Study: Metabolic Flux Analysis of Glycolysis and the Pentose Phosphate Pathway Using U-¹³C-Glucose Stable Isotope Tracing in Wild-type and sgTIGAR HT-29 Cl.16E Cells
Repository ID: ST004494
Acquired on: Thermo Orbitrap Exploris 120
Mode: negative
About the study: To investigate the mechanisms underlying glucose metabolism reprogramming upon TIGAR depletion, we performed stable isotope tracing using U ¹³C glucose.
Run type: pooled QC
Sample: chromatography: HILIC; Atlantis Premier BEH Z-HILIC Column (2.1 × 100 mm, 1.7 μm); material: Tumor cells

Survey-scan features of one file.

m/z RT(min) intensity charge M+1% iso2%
422.0532 4.90 3.1e4 - - -
590.9676 4.91 1.1e5 1 16 11
445.1577 4.91 5.9e4 - - -
773.9178 4.91 4.9e4 - - -
450.9798 4.91 4.5e4 - - -
632.9523 4.92 7.6e4 - - -
714.9557 4.92 6.2e4 - - -
796.9598 4.92 4.2e4 - - -
648.9272 4.92 4.1e4 - - -
550.9491 4.93 6.3e4 - - -
390.0006 4.93 3.1e4 - - -
608.9913 4.93 3.0e4 - - -
548.9569 4.93 2.9e4 - - -
799.0075 4.94 4.3e4 - - -
575.9970 4.94 4.1e4 - - -
730.9306 4.94 4.1e4 - - -
577.9680 4.94 3.4e4 - - -
630.9599 4.94 6.0e4 - - -
649.0095 4.95 6.1e4 - - -
855.9206 4.95 4.1e4 1 27 -
411.9906 4.95 3.6e4 - - -
543.9654 4.97 1.9e5 - - -
574.0512 4.97 3.9e4 1 20 -
542.0697 4.98 4.4e4 - - -
554.0516 5.00 1.0e5 1 16 -
636.0543 5.00 8.0e4 1 21 -
472.0492 5.00 7.7e4 1 13 -
718.0572 5.00 6.0e4 1 24 -
450.0668 5.00 4.6e4 - - -
696.0757 5.00 4.3e4 1 24 -
614.0736 5.00 3.9e4 - - -
802.0395 5.00 3.8e4 1 33 -
778.0786 5.00 3.7e4 - - -
884.0418 5.00 3.4e4 - - -
390.0451 5.00 3.3e4 - - -
625.9562 5.01 3.4e4 1 32 -
565.9447 5.03 1.1e5 - - -
587.9295 5.03 9.2e4 - - -
635.0022 5.03 5.0e4 - - -
729.9413 5.03 4.0e4 - - -
